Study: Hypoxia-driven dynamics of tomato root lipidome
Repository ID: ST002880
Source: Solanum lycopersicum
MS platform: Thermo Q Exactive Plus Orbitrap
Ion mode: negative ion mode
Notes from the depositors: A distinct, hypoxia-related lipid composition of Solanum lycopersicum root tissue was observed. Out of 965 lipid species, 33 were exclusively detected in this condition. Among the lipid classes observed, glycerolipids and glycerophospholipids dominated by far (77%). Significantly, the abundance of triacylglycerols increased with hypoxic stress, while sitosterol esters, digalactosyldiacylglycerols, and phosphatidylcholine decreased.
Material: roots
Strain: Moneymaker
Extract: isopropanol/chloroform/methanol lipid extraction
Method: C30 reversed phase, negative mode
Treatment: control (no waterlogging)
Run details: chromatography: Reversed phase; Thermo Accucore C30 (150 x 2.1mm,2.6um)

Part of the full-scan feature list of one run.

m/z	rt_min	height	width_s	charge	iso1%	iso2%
113.0230	13.17	1.6e5	7	-	-	-
112.9800	13.18	1.1e5	11	-	-	-
790.5607	13.19	1.5e5	11	1	44	15
117.9349	13.20	3.1e5	7	-	-	-
145.0494	13.20	1.7e5	45	-	-	-
112.9807	13.20	1.1e5	4	-	-	-
116.9196	13.21	4.8e5	3	-	-	-
397.3685	13.21	1.2e5	11	-	-	-
835.5344	13.22	3.0e5	8	1	47	15
529.5305	13.22	7.4e4	6	1	39	-
112.9874	13.23	9.1e4	7	-	-	-
592.5287	13.23	7.9e4	15	1	40	-
687.5217	13.23	7.3e4	9	-	-	-
156.9799	13.25	4.2e5	8	-	-	-
574.5322	13.25	4.1e5	8	-	-	-
142.9277	13.25	2.2e5	12	-	-	-
112.9460	13.25	1.2e5	4	-	-	-
158.9895	13.25	8.1e4	13	-	-	-
116.9194	13.26	6.5e5	3	-	-	-
117.9349	13.26	4.0e5	4	-	-	-
717.4714	13.26	2.8e5	13	1	46	12
117.9177	13.26	1.8e5	8	-	-	-
987.6260	13.26	1.6e5	9	1	57	21
112.9809	13.26	1.3e5	7	-	-	-
130.9277	13.26	1.1e5	15	-	-	-
160.9172	13.26	1.1e5	17	-	-	-
600.5209	13.26	1.0e5	8	1	44	-
688.5116	13.26	7.9e4	6	-	-	-
113.9875	13.27	4.1e5	7	-	-	-
145.9224	13.28	5.2e5	24	-	-	-
797.6042	13.28	4.6e5	16	1	47	12
212.9102	13.28	3.9e5	24	-	-	-
149.9357	13.28	3.8e5	6	-	-	-
113.9248	13.28	2.8e5	10	-	-	-
133.9223	13.28	2.5e5	37	-	-	-
226.9780	13.28	1.4e5	12	-	-	-
112.9447	13.28	1.2e5	9	-	-	-
114.9884	13.28	9.5e4	16	-	-	-
786.5733	13.28	8.0e4	6	1	43	-
200.8581	13.28	7.4e4	8	-	-	-
116.9197	13.29	6.4e5	4	1	9	-
258.9006	13.29	2.2e5	10	-	-	-
112.9883	13.29	1.4e5	17	-	-	-
158.9896	13.29	7.9e4	5	-	-	-
580.4944	13.33	7.8e4	7	1	44	-
113.9248	13.35	2.6e5	5	-	-	-
117.9176	13.36	1.5e5	3	-	-	-
136.8904	13.36	8.5e4	23	-	-	-
117.9177	13.41	1.5e5	14	-	-	-
113.0230	13.41	8.1e4	3	-	-	-
714.4558	13.41	8.1e4	5	-	-	-
807.5299	13.41	1.0e5	7	1	60	18
863.4371	13.41	8.6e4	18	1	67	24
219.8780	13.41	7.0e4	23	-	-	-
116.9196	13.42	5.0e5	2	-	-	-
134.8933	13.43	2.4e5	6	-	-	-
117.9349	13.43	3.4e5	15	-	-	-
598.5048	13.44	7.4e4	8	-	-	-
134.8936	13.49	2.0e5	2	-	-	-
116.9196	13.50	4.8e5	2	-	-	-
113.9248	13.50	2.5e5	15	-	-	-
854.5920	13.50	1.2e5	16	-	-	-
222.8776	13.50	1.1e5	26	-	-	-
113.0228	13.53	8.2e4	4	-	-	-
715.1259	13.54	7.1e4	3	3	73	-
116.9194	13.56	5.4e5	8	-	-	-
814.4335	13.56	2.2e5	16	1	61	-
748.5212	13.59	1.6e5	13	1	29	-
773.5338	13.60	2.0e5	15	-	-	-
113.9875	13.62	2.3e5	11	-	-	-
113.0234	13.62	1.0e5	5	-	-	-
113.0227	13.65	1.1e5	3	-	-	-
112.9799	13.66	8.7e4	3	-	-	-
112.9446	13.66	8.0e4	3	-	-	-
112.9801	13.68	8.0e4	7	-	-	-
747.5182	13.69	3.2e5	16	-	-	-
113.9875	13.69	2.7e5	5	-	-	-
145.0494	13.69	1.6e5	10	-	-	-
113.0235	13.73	9.5e4	5	-	-	-
774.5374	13.74	8.9e4	15	-	-	-
117.9349	13.75	2.4e5	2	-	-	-
113.9248	13.76	1.6e5	3	-	-	-
112.9803	13.76	7.7e4	8	-	-	-
117.9349	13.78	2.6e5	2	-	-	-
828.5760	13.79	4.3e5	14	1	54	16
861.5496	13.79	3.3e5	9	1	49	14
975.6258	13.80	2.6e5	13	1	61	24
248.9602	13.80	9.0e4	7	-	-	-
117.9349	13.83	4.6e5	4	-	-	-
800.5448	13.83	1.3e5	18	1	52	-
811.5577	13.83	7.3e4	9	1	43	11
116.9196	13.84	6.1e5	3	-	-	-
113.0226	13.86	1.2e5	3	-	-	-
987.6260	13.86	9.4e4	9	1	64	22
134.8936	13.86	2.4e5	2	-	-	-
117.9177	13.86	1.9e5	8	-	-	-
113.9248	13.87	2.9e5	7	-	-	-
103.0386	13.87	1.1e5	62	-	-	-
113.9875	13.89	3.8e5	11	-	-	-
112.9798	13.89	1.1e5	5	-	-	-
149.9357	13.91	4.2e5	61	1	3	-
134.8933	13.91	3.2e5	8	-	-	-
100.9244	13.91	1.5e5	10	-	-	-
158.9895	13.91	8.1e4	13	-	-	-
146.9222	13.92	1.3e5	34	-	-	-
112.9448	13.93	1.2e5	7	-	-	-
134.8933	13.94	2.8e5	7	-	-	-
849.5496	13.94	1.7e5	8	1	52	-
113.9248	13.96	3.4e5	5	-	-	-
103.0386	13.96	1.1e5	8	-	-	-
708.5455	13.96	9.0e4	9	-	-	-
113.0230	13.97	1.7e5	8	-	-	-
112.9802	13.98	1.5e5	10	-	-	-
837.5731	13.98	1.1e5	7	1	52	19
158.9674	13.98	7.6e4	15	-	-	-
117.9349	13.99	5.5e5	11	-	-	-
113.9875	13.99	5.1e5	9	-	-	-
112.9460	13.99	1.3e5	5	-	-	-
766.5392	14.00	4.3e5	8	1	51	13
113.0220	14.00	1.0e5	2	-	-	-
117.9237	14.00	8.4e4	17	-	-	-
112.9807	14.02	1.4e5	9	-	-	-
258.9006	14.03	6.1e5	20	-	-	-
156.9799	14.03	5.7e5	41	-	-	-
786.5290	14.03	4.1e5	10	1	44	13
685.4813	14.03	3.5e5	20	1	40	11
226.9780	14.03	2.7e5	12	1	7	-
117.9177	14.03	2.6e5	10	-	-	-
131.9143	14.03	1.6e5	17	1	17	-
130.9277	14.03	1.5e5	28	-	-	-
112.9445	14.03	1.4e5	5	-	-	-
303.8984	14.03	1.1e5	10	-	-	-
199.8503	14.03	8.1e4	12	-	-	-
117.9349	14.04	5.8e5	7	-	-	-
200.8581	14.05	2.2e5	14	-	-	-
113.0229	14.05	1.7e5	3	-	-	-
259.9005	14.05	1.4e5	15	-	-	-
113.9875	14.07	4.6e5	5	-	-	-
142.9277	14.08	3.5e5	4	-	-	-
112.9800	14.08	1.3e5	3	-	-	-
112.9447	14.09	1.2e5	3	-	-	-
112.9803	14.11	1.4e5	12	-	-	-
158.9676	14.11	7.1e4	32	-	-	-
134.8933	14.12	3.1e5	2	-	-	-
145.0494	14.14	1.7e5	27	-	-	-
113.0232	14.17	1.5e5	5	-	-	-
136.8904	14.17	1.1e5	23	-	-	-
103.0386	14.19	1.1e5	12	-	-	-
735.5182	14.20	6.1e5	8	1	40	9
113.9248	14.20	3.1e5	11	-	-	-
116.9194	14.23	6.6e5	1	-	-	-
113.0223	14.26	1.1e5	5	-	-	-
828.4491	14.26	6.9e4	12	1	67	21
116.9195	14.27	6.1e5	4	-	-	-
134.8934	14.27	3.4e5	10	-	-	-
112.9804	14.27	1.0e5	7	-	-	-
954.6589	14.28	1.2e5	8	1	54	18
116.9195	14.29	5.8e5	1	-	-	-
740.5237	14.32	6.7e5	8	1	44	12
134.8936	14.32	2.9e5	2	-	-	-
567.3820	14.32	1.6e5	12	1	37	35
951.5129	14.32	1.3e5	11	1	77	-
778.5603	14.32	1.2e5	12	1	45	-
773.5337	14.32	1.0e5	8	1	47	17
117.9351	14.33	4.5e5	4	-	-	-
702.5081	14.35	4.2e5	9	1	42	13
130.9277	14.35	1.4e5	7	-	-	-
112.9802	14.35	1.4e5	11	-	-	-
138.0184	14.35	1.3e5	93	1	9	-
142.9277	14.37	3.2e5	24	-	-	-
117.9349	14.39	5.6e5	16	-	-	-
113.9875	14.39	4.7e5	18	-	-	-
937.6105	14.39	7.1e4	6	1	38	30
149.9357	14.41	4.1e5	3	-	-	-
754.5392	14.42	3.8e5	9	1	49	14
113.9248	14.44	3.8e5	9	-	-	-
411.3842	14.44	2.8e5	11	1	29	-
761.5337	14.44	1.9e5	9	1	40	14
100.9244	14.44	1.9e5	2	-	-	-
913.5348	14.45	8.7e4	11	1	78	29
867.5450	14.46	9.1e4	7	1	64	14
149.9356	14.47	3.9e5	3	-	-	-
112.9463	14.47	1.1e5	6	-	-	-
100.9244	14.48	1.8e5	3	-	-	-
112.9802	14.48	1.6e5	12	-	-	-
843.5950	14.49	1.3e5	10	1	28	-
113.9875	14.50	5.2e5	7	-	-	-
113.0227	14.50	2.0e5	3	-	-	-
145.0494	14.50	1.9e5	24	-	-	-
149.9357	14.51	3.9e5	6	-	-	-
601.3432	14.52	2.1e5	12	1	39	58
842.5915	14.52	1.8e5	14	-	-	-
113.0236	14.53	1.5e5	2	-	-	-
248.9602	14.57	1.1e5	10	-	-	-
112.9803	14.58	1.7e5	11	-	-	-
156.9799	14.59	5.2e5	8	-	-	-
963.6259	14.59	3.4e5	14	1	67	21
826.5774	14.59	7.8e4	13	1	32	-
149.9357	14.60	4.6e5	4	-	-	-
113.0227	14.60	1.9e5	5	-	-	-
117.9177	14.62	2.4e5	30	-	-	-
825.5736	14.62	1.7e5	14	-	-	-
101.9400	14.62	6.8e4	22	-	-	-
112.9448	14.63	1.5e5	8	-	-	-
158.9896	14.63	1.2e5	23	-	-	-
103.0386	14.64	1.2e5	37	-	-	-
112.9808	14.66	1.5e5	5	-	-	-
158.9673	14.66	8.4e4	9	-	-	-
587.4680	14.67	3.1e5	14	-	-	-
112.9802	14.67	1.6e5	17	-	-	-
701.4611	14.67	6.9e4	10	1	37	-
130.9277	14.68	1.9e5	20	-	-	-
142.9277	14.71	5.6e5	5	-	-	-
113.9875	14.71	5.3e5	14	-	-	-
588.4714	14.71	1.4e5	14	-	-	-
115.9594	14.71	8.0e4	8	-	-	-
113.9248	14.72	6.5e5	14	-	-	-
118.9228	14.72	4.3e5	21	-	-	-
149.9357	14.72	4.1e5	11	-	-	-
101.9323	14.72	3.9e5	27	-	-	-
130.9277	14.72	2.5e5	18	-	-	-
158.9678	14.72	8.8e4	13	-	-	-
115.9149	14.72	8.3e4	15	-	-	-
115.8798	14.72	7.4e4	13	-	-	-
194.9291	14.72	7.1e4	28	-	-	-
342.8548	14.72	7.0e4	27	-	-	-
830.5917	14.74	5.7e5	23	1	56	15
593.3514	14.74	4.2e5	11	1	37	11
147.9200	14.74	1.0e5	280	-	-	-
158.9097	14.74	8.1e4	11	-	-	-
157.0495	14.74	6.9e4	86	-	-	-
115.9605	14.76	8.0e4	9	-	-	-
479.3737	14.76	7.1e4	9	-	-	-
115.8786	14.78	8.7e4	14	-	-	-
142.9277	14.79	5.0e5	3	-	-	-
989.6418	14.81	1.3e5	13	1	63	23
226.9780	14.84	6.3e5	26	-	-	-
142.9277	14.84	5.9e5	3	-	-	-
113.9875	14.84	5.6e5	15	-	-	-
133.9223	14.84	5.4e5	27	1	10	-
160.9172	14.84	2.8e5	16	-	-	-
213.9100	14.84	2.3e5	24	-	-	-
112.9802	14.84	1.6e5	17	-	-	-
160.9782	14.84	1.6e5	26	-	-	-
210.9157	14.84	1.2e5	22	-	-	-
102.9305	14.84	9.9e4	23	-	-	-
101.9226	14.84	8.6e4	26	-	-	-
190.9203	14.84	8.0e4	36	-	-	-
224.8798	14.84	7.5e4	18	-	-	-
812.5448	14.85	3.7e5	12	-	-	-
113.0230	14.85	1.9e5	17	-	-	-
134.9205	14.85	1.4e5	22	-	-	-
274.8957	14.85	1.1e5	20	-	-	-
131.9143	14.86	2.4e5	18	-	-	-
160.9344	14.86	9.4e4	22	-	-	-
690.5080	14.87	9.7e4	9	-	-	-
260.8988	14.87	8.7e4	20	-	-	-
113.9248	14.88	6.1e5	5	-	-	-
142.9278	14.88	5.9e5	9	-	-	-
117.9177	14.88	3.9e5	23	-	-	-
134.8933	14.88	3.8e5	15	-	-	-
136.8903	14.88	1.2e5	18	-	-	-
117.9238	14.88	1.1e5	25	-	-	-
160.9899	14.88	6.8e4	25	-	-	-
214.9086	14.88	6.7e4	19	-	-	-
200.8581	14.89	6.2e5	19	-	-	-
114.9326	14.89	3.8e5	28	-	-	-
259.9005	14.89	3.8e5	20	1	7	-
146.9204	14.89	2.9e5	23	-	-	-
303.8984	14.89	2.6e5	21	-	-	-
813.5477	14.89	1.9e5	13	-	-	-
256.9061	14.89	1.7e5	19	-	-	-
146.9265	14.89	1.4e5	27	-	-	-
118.9351	14.89	1.3e5	27	-	-	-
417.8757	14.89	1.1e5	19	-	-	-
336.8555	14.89	9.3e4	20	-	-	-
144.9282	14.89	9.1e4	23	-	-	-
198.8636	14.89	8.1e4	19	-	-	-
118.9314	14.89	7.3e4	26	-	-	-
144.8655	14.89	7.3e4	9	-	-	-
134.8935	14.91	3.3e5	5	-	-	-
201.8583	14.91	1.6e5	19	-	-	-
112.9444	14.91	1.2e5	4	-	-	-
115.9227	14.91	8.0e4	21	-	-	-
113.9248	14.93	6.3e5	7	-	-	-
749.5338	14.93	2.5e5	8	1	45	-
199.8503	14.93	2.2e5	21	-	-	-
118.9254	14.93	2.1e5	22	-	-	-
145.9255	14.93	1.7e5	24	-	-	-
101.9399	14.93	1.1e5	24	-	-	-
334.8547	14.93	7.9e4	19	-	-	-
144.9170	14.93	7.3e4	20	-	-	-
304.8985	14.93	7.1e4	22	-	-	-
144.9174	14.93	6.9e4	6	-	-	-
115.8787	14.95	9.0e4	10	-	-	-
158.9101	14.96	8.3e4	12	-	-	-
112.9805	14.98	1.5e5	15	-	-	-
716.5237	14.99	6.0e5	15	-	-	-
149.9357	14.99	4.1e5	23	-	-	-
742.5394	14.99	3.9e5	19	-	-	-
112.9808	14.99	1.4e5	5	-	-	-
112.9454	15.00	1.6e5	14	-	-	-
113.0225	15.03	1.6e5	4	-	-	-
158.9896	15.04	9.9e4	24	-	-	-
754.5393	15.05	1.4e5	13	-	-	-
113.9875	15.06	5.0e5	2	-	-	-
117.9349	15.07	4.5e5	3	-	-	-
173.9253	15.07	7.4e4	48	-	-	-
792.5762	15.08	2.2e5	14	1	51	14
717.5270	15.09	2.5e5	15	1	29	-
112.9456	15.11	1.5e5	7	-	-	-
951.6260	15.12	6.7e4	9	1	56	18
743.5428	15.13	2.0e5	19	1	25	5
103.0386	15.13	1.2e5	14	-	-	-
116.9196	15.14	5.0e5	2	-	-	-
856.6073	15.14	2.0e5	13	-	-	-
833.6012	15.14	9.4e4	13	1	18	-
832.5982	15.16	4.2e5	14	-	-	-
248.9602	15.17	1.6e5	25	-	-	-
112.9804	15.17	1.5e5	7	-	-	-
857.6106	15.17	9.9e4	14	-	-	-
117.9349	15.18	3.7e5	5	-	-	-
113.0225	15.18	1.5e5	3	-	-	-
146.9222	15.19	1.2e5	23	-	-	-
113.0232	15.20	1.7e5	3	-	-	-
117.9177	15.21	1.6e5	7	-	-	-
813.5742	15.22	3.0e5	12	1	48	16
989.6416	15.22	2.4e5	12	1	60	18
581.5263	15.22	1.2e5	8	1	34	11
113.9248	15.24	2.9e5	11	-	-	-
117.9349	15.26	5.7e5	4	-	-	-
117.9177	15.26	2.1e5	3	-	-	-
112.9806	15.26	1.5e5	14	-	-	-
158.9896	15.26	8.7e4	2	-	-	-
113.0231	15.26	1.8e5	5	-	-	-
112.9804	15.26	1.6e5	6	-	-	-
134.8933	15.30	3.6e5	5	-	-	-
112.9459	15.31	1.5e5	9	-	-	-
158.9106	15.31	6.8e4	5	-	-	-
113.0239	15.32	1.1e5	3	-	-	-
623.5044	15.33	3.0e5	8	1	48	13
117.9177	15.33	2.5e5	5	-	-	-
342.8548	15.33	1.4e5	15	-	-	-
112.9801	15.33	1.4e5	12	-	-	-
158.9673	15.33	9.5e4	11	-	-	-
341.8572	15.36	1.3e5	13	-	-	-
134.9205	15.36	1.0e5	11	-	-	-
115.9151	15.36	6.9e4	7	-	-	-
113.9248	15.37	4.8e5	8	-	-	-
149.9357	15.37	4.8e5	86	1	3	-
261.9140	15.37	9.2e4	12	-	-	-
294.9502	15.37	8.5e4	13	-	-	-
661.5051	15.37	7.0e4	5	1	45	-
705.5121	15.37	6.7e4	9	1	60	-
142.9278	15.39	3.9e5	13	-	-	-
201.8583	15.42	2.2e5	12	-	-	-
142.9277	15.43	4.6e5	5	-	-	-
113.0235	15.43	1.8e5	4	-	-	-
159.0385	15.43	9.3e4	14	-	-	-
135.8935	15.43	8.4e4	17	-	-	-
115.9592	15.43	7.5e4	15	-	-	-
134.9205	15.45	1.3e5	5	-	-	-
158.9676	15.45	1.1e5	19	-	-	-
101.9399	15.45	7.6e4	11	-	-	-
113.9248	15.46	5.8e5	6	-	-	-
136.8904	15.46	2.5e5	15	-	-	-
242.9055	15.46	7.4e4	12	-	-	-
259.9005	15.48	5.9e5	12	-	-	-
256.9061	15.48	3.3e5	12	-	-	-
260.8988	15.48	1.9e5	12	-	-	-
274.8957	15.48	1.6e5	15	-	-	-
198.8636	15.48	1.1e5	14	-	-	-
117.9177	15.49	3.2e5	10	-	-	-
113.9875	15.55	5.2e5	24	-	-	-
117.9176	15.55	3.6e5	4	-	-	-
844.6073	15.55	1.0e5	15	-	-	-
699.4972	15.55	6.9e4	49	-	-	-
144.9161	15.55	6.9e4	16	-	-	-
113.9248	15.56	5.7e5	13	-	-	-
142.9277	15.56	5.3e5	6	-	-	-
112.9450	15.56	1.7e5	9	-	-	-
112.9799	15.56	1.7e5	8	-	-	-
158.9896	15.56	1.0e5	20	-	-	-
115.9150	15.56	9.0e4	17	-	-	-
158.9091	15.56	8.8e4	22	-	-	-
102.9310	15.56	8.1e4	3	-	-	-
158.9676	15.57	1.0e5	8	-	-	-
121.0281	15.61	1.4e5	179	-	-	-
750.5370	15.61	8.2e4	12	1	32	-
112.9453	15.62	1.6e5	4	-	-	-
158.9895	15.62	9.7e4	6	-	-	-
956.6747	15.63	3.6e5	13	1	62	23
749.5337	15.63	1.7e5	10	-	-	-
158.9680	15.65	8.5e4	12	-	-	-
738.5068	15.65	7.3e4	12	1	44	-
113.9875	15.67	5.3e5	23	-	-	-
113.0228	15.69	2.0e5	6	-	-	-
145.0494	15.69	1.9e5	165	-	-	-
112.9803	15.69	1.6e5	15	-	-	-
115.9154	15.69	6.7e4	12	-	-	-
